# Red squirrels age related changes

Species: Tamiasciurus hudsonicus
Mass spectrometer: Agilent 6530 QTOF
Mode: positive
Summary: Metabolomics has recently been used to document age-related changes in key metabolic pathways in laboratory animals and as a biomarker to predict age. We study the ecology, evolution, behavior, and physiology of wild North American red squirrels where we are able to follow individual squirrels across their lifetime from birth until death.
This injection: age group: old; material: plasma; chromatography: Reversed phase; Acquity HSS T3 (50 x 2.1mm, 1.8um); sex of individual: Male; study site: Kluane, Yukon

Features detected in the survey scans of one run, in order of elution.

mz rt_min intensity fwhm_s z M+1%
745.582 25.24 8.7e3 5 1 33
437.786 25.24 7.2e3 5 2 51
830.579 25.24 5.8e3 7 2 90
862.629 25.24 5.3e3 12 1 61
834.081 25.24 3.7e3 13 - -
772.630 25.24 3.3e3 3 - -
840.066 25.24 3.1e3 3 - -
421.765 25.25 6.1e3 10 2 44
337.168 25.26 6.6e3 10 1 24
795.605 25.26 5.1e3 6 - -
422.764 25.26 3.1e3 10 2 45
182.970 25.26 3.0e3 4 - -
766.559 25.27 5.5e3 7 - -
434.274 25.27 3.7e3 11 - -
819.078 25.27 6.0e3 8 - -
795.595 25.27 4.7e3 9 - -
870.574 25.27 3.9e3 6 1 60
758.596 25.28 1.2e4 7 1 52
799.583 25.28 6.0e3 5 - -
827.570 25.28 4.1e3 8 2 91
802.597 25.28 4.0e3 7 - -
339.174 25.28 4.0e3 6 - -
800.071 25.28 3.9e3 8 - -
803.077 25.28 3.1e3 7 2 78
816.076 25.28 3.0e3 4 - -
406.777 25.29 8.9e3 6 2 56
822.082 25.29 5.4e3 7 1 52
835.079 25.29 4.7e3 7 - -
807.577 25.29 4.0e3 16 - -
780.577 25.30 4.5e3 6 - -
429.372 25.30 3.9e3 6 1 40
532.377 25.30 3.6e3 6 1 36
821.077 25.30 3.3e3 13 - -
492.346 25.30 3.1e3 6 - -
702.545 25.30 3.1e3 5 1 52
842.601 25.33 1.1e4 5 1 58
404.780 25.33 6.5e3 5 2 50
809.075 25.33 4.1e3 4 - -
174.958 25.33 4.0e3 9 - -
820.080 25.33 3.0e3 8 - -
840.589 25.34 1.2e4 7 1 57
782.580 25.35 6.4e3 3 - -
785.590 25.35 3.8e3 14 - -
797.624 25.36 1.7e4 6 - -
750.544 25.36 1.7e4 5 1 50
431.785 25.36 7.6e3 4 2 60
383.758 25.36 4.9e3 4 2 52
798.569 25.37 1.6e4 4 - -
407.760 25.37 4.1e3 4 - -
827.610 25.37 4.0e3 4 - -
871.599 25.37 3.3e3 4 - -
848.613 25.38 1.7e4 5 1 52
392.778 25.38 6.3e3 4 2 56
434.772 25.40 5.6e3 12 - -
805.096 25.40 4.2e3 4 2 114
399.295 25.41 7.8e3 5 2 48
435.773 25.41 3.1e3 5 2 46
843.595 25.44 7.4e3 13 - -
437.785 25.45 1.1e4 6 2 54
844.086 25.45 6.7e3 6 2 70
852.577 25.45 3.4e3 9 2 103
816.594 25.47 1.5e4 7 1 50
847.089 25.47 3.2e3 10 - -
447.281 25.47 3.0e3 6 1 34
833.088 25.47 3.2e3 13 - -
823.084 25.47 3.0e3 4 - -
831.586 25.48 9.3e3 11 2 99
426.287 25.49 1.6e4 12 1 12
841.080 25.49 4.4e3 13 - -
802.059 25.51 4.2e3 5 - -
774.546 25.52 1.9e4 5 1 50
363.183 25.52 4.6e3 12 1 24
432.284 25.52 3.4e3 6 2 47
431.786 25.53 5.6e3 6 2 58
685.436 25.53 5.2e3 4 1 58
395.756 25.53 5.2e3 6 - -
770.600 25.54 2.0e4 7 1 50
785.598 25.54 1.6e4 5 - -
842.601 25.54 1.1e4 6 - -
806.579 25.54 4.5e3 12 2 64
663.455 25.54 4.0e3 5 1 54
400.778 25.55 7.3e3 6 2 48
782.590 25.55 4.1e3 3 - -
826.081 25.55 2.9e3 9 - -
792.585 25.56 7.1e3 6 1 60
408.766 25.57 6.2e3 5 2 50
835.080 25.57 3.6e3 7 - -
750.542 25.58 1.1e4 5 1 46
537.395 25.58 9.1e3 4 1 39
126.986 25.58 3.9e3 15 - -
383.755 25.58 3.7e3 6 2 50
827.604 25.58 3.0e3 7 - -
419.785 25.59 1.6e4 5 2 50
751.544 25.59 4.8e3 6 - -
520.377 25.59 4.0e3 7 1 33
828.589 25.59 3.8e3 8 2 85
758.580 25.60 5.0e3 10 - -
633.310 25.60 4.5e3 6 1 45
760.613 25.60 3.6e3 5 - -
885.593 25.60 3.2e3 8 - -
862.628 25.62 8.9e3 8 1 56
174.958 25.62 5.4e3 9 - -
884.602 25.62 4.6e3 7 - -
844.614 25.62 7.6e3 6 1 52
405.787 25.62 3.1e3 6 - -
880.564 25.65 3.2e3 7 1 62
417.787 25.66 2.0e4 4 2 50
639.495 25.66 9.9e3 5 1 43
426.776 25.66 9.5e3 5 2 48
605.314 25.66 6.2e3 5 1 40
427.773 25.66 5.4e3 5 2 47
816.085 25.67 3.3e3 8 - -
396.765 25.67 6.7e3 5 2 56
812.088 25.68 5.8e3 5 1 37
815.093 25.68 3.6e3 5 2 154
414.286 25.71 2.1e4 10 - -
791.073 25.71 4.1e3 5 - -
791.064 25.72 5.7e3 3 - -
807.593 25.73 1.8e4 6 2 91
809.086 25.74 5.8e3 8 - -
339.183 25.75 8.0e3 10 1 22
816.576 25.75 7.6e3 7 2 81
800.094 25.75 7.0e3 7 1 28
841.606 25.75 3.2e3 20 - -
833.093 25.75 3.1e3 9 - -
746.570 25.76 1.2e4 6 1 48
787.614 25.76 5.2e3 3 - -
506.361 25.77 1.6e4 10 1 32
405.789 25.77 6.5e3 7 2 56
435.284 25.77 4.7e3 12 - -
768.554 25.77 4.4e3 7 1 45
421.773 25.77 4.5e3 10 - -
779.066 25.77 3.2e3 5 - -
384.764 25.78 4.4e3 5 2 64
860.612 25.79 1.8e4 9 1 51
752.556 25.79 1.7e4 5 1 42
438.792 25.79 4.3e3 9 2 61
819.104 25.80 3.3e3 6 - -
872.575 25.81 4.0e3 14 1 57
813.655 25.82 1.3e4 4 - -
434.295 25.82 3.6e3 6 2 51
929.543 25.82 2.9e3 16 - -
834.640 25.82 1.8e4 6 - -
425.310 25.82 9.1e3 6 2 58
835.629 25.82 6.9e3 7 - -
761.642 25.82 4.4e3 6 1 54
620.296 25.82 4.3e3 25 - -
605.311 25.82 3.1e3 12 - -
828.615 25.82 3.0e3 9 - -
822.628 25.83 1.5e4 7 1 50
868.558 25.83 5.8e3 10 1 56
844.614 25.84 8.7e3 7 1 53
784.591 25.84 4.2e3 12 - -
864.633 25.84 3.9e3 13 - -
783.609 25.84 3.0e3 5 - -
689.517 25.85 3.6e3 5 1 48
806.574 25.85 3.2e3 14 - -
878.579 25.86 3.4e3 13 - -
802.587 25.87 5.5e3 6 1 66
777.606 25.87 3.3e3 5 - -
780.585 25.87 1.0e4 6 1 52
884.610 25.87 6.7e3 6 1 68
820.618 25.88 1.7e4 7 1 57
842.601 25.88 1.2e4 7 1 54
863.627 25.88 5.6e3 6 - -
214.987 25.88 3.4e3 194 - -
799.628 25.89 4.3e3 9 - -
760.610 25.89 4.3e3 9 - -
869.567 25.89 3.3e3 12 - -
665.510 25.90 6.0e3 7 1 44
826.628 25.92 1.2e4 17 1 60
778.574 25.92 1.1e4 6 1 51
800.581 25.92 5.9e3 4 1 56
182.971 25.92 5.8e3 11 - -
795.632 25.92 1.9e4 4 - -
850.627 25.93 7.4e3 7 1 55
872.606 25.93 5.5e3 6 1 62
406.302 25.93 4.4e3 7 2 59
147.954 25.93 3.1e3 135 - -
615.495 25.94 1.6e4 5 1 45
833.606 25.96 6.3e3 12 - -
895.572 25.97 4.4e3 8 - -
834.101 25.98 4.0e3 6 1 48
838.109 25.98 3.7e3 5 - -
955.555 25.98 3.6e3 15 - -
848.615 25.99 1.1e4 15 1 58
435.782 25.99 3.2e3 13 2 56
916.557 25.99 3.0e3 18 1 68
619.294 26.00 1.0e4 24 - -
898.599 26.00 3.3e3 5 - -
849.108 26.01 4.2e3 7 2 152
365.199 26.01 3.0e3 6 1 24
438.793 26.02 9.4e3 6 2 55
918.566 26.03 4.9e3 9 1 55
768.586 26.06 3.0e3 9 - -
799.654 26.08 1.2e4 10 1 48
821.637 26.08 8.7e3 6 - -
837.107 26.08 6.4e3 7 - -
665.512 26.08 5.9e3 8 1 48
904.595 26.08 4.3e3 15 1 60
896.570 26.09 4.5e3 16 - -
802.626 26.10 1.6e4 9 1 53
647.325 26.10 7.8e3 10 1 49
534.392 26.10 3.1e3 11 1 40
852.632 26.10 3.0e3 7 - -
822.638 26.11 1.5e4 13 1 52
844.619 26.11 1.0e4 7 1 59
787.619 26.11 4.3e3 16 - -
894.572 26.13 8.9e3 15 1 59
780.587 26.14 1.4e4 7 1 48
808.589 26.14 7.0e3 20 1 56
886.625 26.15 5.5e3 8 1 61
806.629 26.15 3.8e3 3 1 67
848.642 26.16 3.2e3 6 - -
798.635 26.17 1.5e4 11 - -
820.619 26.17 1.4e4 10 1 62
864.645 26.17 5.9e3 9 1 57
159.000 26.18 3.0e3 4 - -
616.564 26.19 9.8e3 6 1 42
832.604 26.19 4.9e3 4 - -
397.773 26.19 3.1e3 5 2 54
756.590 26.20 1.5e4 6 1 48
182.970 26.20 6.7e3 20 - -
594.582 26.20 4.4e3 5 1 47
636.557 26.21 1.8e4 6 1 43
664.588 26.21 7.5e3 6 - -
778.571 26.21 6.3e3 7 1 59
329.242 26.21 5.2e3 6 2 46
862.622 26.21 4.5e3 6 - -
619.531 26.21 4.2e3 6 1 52
601.519 26.22 1.2e4 5 1 42
665.582 26.22 3.6e3 6 - -
748.622 26.23 8.9e3 7 1 53
770.604 26.23 7.1e3 7 1 47
547.388 26.23 4.0e3 6 - -
772.620 26.23 8.0e3 9 1 56
794.603 26.23 6.1e3 10 1 59
547.384 26.23 4.1e3 4 1 54
592.443 26.23 3.8e3 6 1 30
799.665 26.24 1.2e4 6 1 53
691.530 26.24 5.2e3 6 1 49
813.660 26.26 2.9e3 7 - -
802.631 26.28 1.9e4 8 1 52
824.620 26.28 1.5e4 9 1 53
730.576 26.28 9.0e3 6 1 54
752.559 26.28 3.8e3 8 1 58
420.794 26.28 3.5e3 9 2 62
832.645 26.28 6.2e3 5 - -
863.632 26.29 4.1e3 13 - -
841.658 26.29 4.0e3 15 - -
833.650 26.31 4.0e3 4 - -
182.969 26.32 6.4e3 12 - -
877.732 26.35 8.1e3 18 - -
290.928 26.35 3.0e3 117 - -
637.488 26.36 1.2e4 5 1 40
909.785 26.36 4.5e3 19 1 61
629.517 26.36 3.5e3 7 1 59
920.756 26.37 5.5e3 20 1 62
892.738 26.38 5.5e3 17 - -
878.732 26.38 5.2e3 19 1 52
689.570 26.39 3.1e3 10 - -
828.700 26.40 4.5e3 9 - -
893.735 26.41 3.8e3 21 1 42
876.795 26.41 3.1e3 9 - -
406.796 26.45 3.5e3 8 2 43
796.620 26.47 2.1e4 7 1 50
774.639 26.47 2.1e4 8 1 50
824.649 26.48 8.0e3 9 1 65
867.612 26.48 4.3e3 8 1 75
413.311 26.48 1.9e4 8 2 56
846.635 26.48 8.3e3 7 1 61
882.590 26.48 7.3e3 7 1 71
841.652 26.48 4.3e3 13 - -
605.313 26.48 4.1e3 7 - -
862.629 26.49 8.0e3 13 1 61
754.573 26.49 4.5e3 7 1 56
732.590 26.50 8.8e3 7 1 54
804.587 26.51 3.6e3 12 - -
886.623 26.51 3.3e3 8 - -
782.599 26.52 5.7e3 8 1 52
591.497 26.52 3.8e3 7 1 52
185.988 26.52 3.1e3 54 - -
182.971 26.53 6.3e3 8 - -
878.698 26.53 3.7e3 7 - -
641.513 26.57 3.1e3 7 - -
414.794 26.58 4.4e3 9 - -
780.581 26.58 3.5e3 6 1 53
852.648 26.59 3.9e3 8 - -
832.628 26.61 3.9e3 7 1 58
816.680 26.61 3.7e3 7 - -
619.296 26.62 3.6e3 10 1 50
811.623 26.62 3.1e3 6 - -
838.659 26.63 4.1e3 8 1 35
874.629 26.63 3.8e3 6 - -
436.304 26.63 3.2e3 7 2 49
426.319 26.63 1.9e4 8 2 54
908.607 26.63 7.5e3 7 1 72
870.600 26.63 3.4e3 14 - -
435.306 26.64 5.1e3 8 2 60
691.532 26.64 4.9e3 9 1 53
894.630 26.64 3.1e3 4 - -
605.479 26.67 4.7e3 9 1 44
888.643 26.67 3.8e3 7 1 66
605.475 26.68 4.8e3 6 1 43
850.636 26.69 3.5e3 14 - -
866.670 26.70 3.6e3 7 1 70
829.694 26.71 4.2e3 7 - -
667.528 26.72 1.3e4 7 - -
662.603 26.73 4.4e3 6 1 47
909.785 26.75 4.1e3 94 - -
749.551 26.76 5.5e3 13 1 61
877.733 26.77 7.0e3 51 - -
927.742 26.78 6.7e3 36 - -
577.520 26.79 3.1e3 7 1 51
928.747 26.81 4.3e3 38 1 43
840.650 26.82 6.3e3 10 - -
878.735 26.82 4.6e3 50 - -
841.666 26.82 3.4e3 8 1 40
816.651 26.83 2.0e4 12 1 55
838.633 26.83 1.1e4 11 1 57
855.732 26.83 5.0e3 34 1 34
824.658 26.83 4.6e3 9 1 64
630.579 26.85 3.7e3 9 1 55
782.602 26.86 5.6e3 8 1 50
427.802 26.86 4.2e3 14 - -
567.353 26.87 4.1e3 6 1 42
158.999 26.91 3.7e3 98 - -
688.618 26.91 3.2e3 6 1 61
919.736 26.94 6.3e3 29 - -
812.556 26.94 6.2e3 12 - -
800.656 26.94 4.5e3 16 1 72
929.718 26.94 3.0e3 6 - -
834.546 26.96 3.1e3 7 - -
850.780 26.97 3.3e3 56 - -
910.788 26.98 2.9e3 78 - -
839.690 26.98 4.3e3 7 - -
631.495 26.98 4.0e3 10 1 47
758.595 26.98 3.1e3 9 - -
828.712 27.00 1.4e4 63 - -
829.716 27.03 5.0e3 58 - -
370.355 27.05 3.7e3 35 - -
601.340 27.06 6.4e3 6 1 39
369.352 27.08 1.0e4 115 - -
758.223 27.08 3.4e3 7 1 77
330.251 27.09 3.5e3 6 2 44
638.574 27.10 5.8e3 7 1 54
666.604 27.10 5.5e3 7 - -
603.535 27.11 6.7e3 7 1 41
690.618 27.11 4.6e3 76 - -
693.547 27.13 3.4e3 9 1 59
823.672 27.17 1.2e4 8 1 56
420.319 27.17 7.5e3 9 2 53
879.699 27.23 3.9e3 4 1 63
670.562 27.25 4.0e3 30 - -
711.557 27.26 3.8e3 48 - -
185.109 27.29 3.0e3 14 - -
453.317 27.32 3.0e3 8 - -
866.670 27.33 1.8e4 8 1 60
452.809 27.33 3.9e3 9 - -
888.647 27.33 8.9e3 8 1 59
931.703 27.33 4.3e3 7 1 67
182.973 27.43 5.5e3 4 - -
440.809 27.43 4.5e3 9 2 63
842.665 27.43 1.8e4 9 - -
843.671 27.46 1.0e4 10 1 44
864.646 27.46 8.3e3 9 - -
865.697 27.48 5.9e3 7 - -
370.355 27.48 3.2e3 42 - -
892.694 27.49 3.2e3 9 1 66
670.559 27.54 7.8e3 24 - -
610.353 27.55 3.1e3 10 2 69
669.554 27.57 1.6e4 29 - -
182.972 27.57 6.2e3 99 - -
644.596 27.59 1.8e4 7 1 51
622.613 27.59 4.1e3 7 1 49
671.561 27.62 3.3e3 13 1 43
865.724 27.66 4.4e3 37 - -
697.581 27.67 9.2e3 95 - -
185.110 27.68 3.0e3 5 - -
931.703 27.73 4.0e3 19 1 68
670.602 27.79 1.5e4 8 1 46
376.314 27.83 3.3e3 8 - -
167.069 27.84 3.3e3 71 1 19
158.999 27.93 4.2e3 97 - -
837.682 27.97 1.6e4 8 1 52
427.327 27.98 9.2e3 10 2 56
633.511 28.02 3.6e3 12 1 50
619.529 28.04 5.7e3 7 1 39
670.597 28.16 4.4e3 6 1 48
856.688 28.30 3.5e3 12 1 63
633.508 28.32 1.7e4 9 1 42
933.718 28.35 1.8e4 9 1 65
645.547 28.44 1.6e4 9 1 46
857.518 28.45 3.0e3 36 - -
185.111 28.45 3.0e3 34 - -
658.612 28.49 7.9e3 8 - -
659.609 28.53 4.3e3 6 1 29
895.717 28.59 3.0e3 55 - -
898.768 28.63 3.6e3 34 - -
659.525 28.74 8.9e3 10 1 40
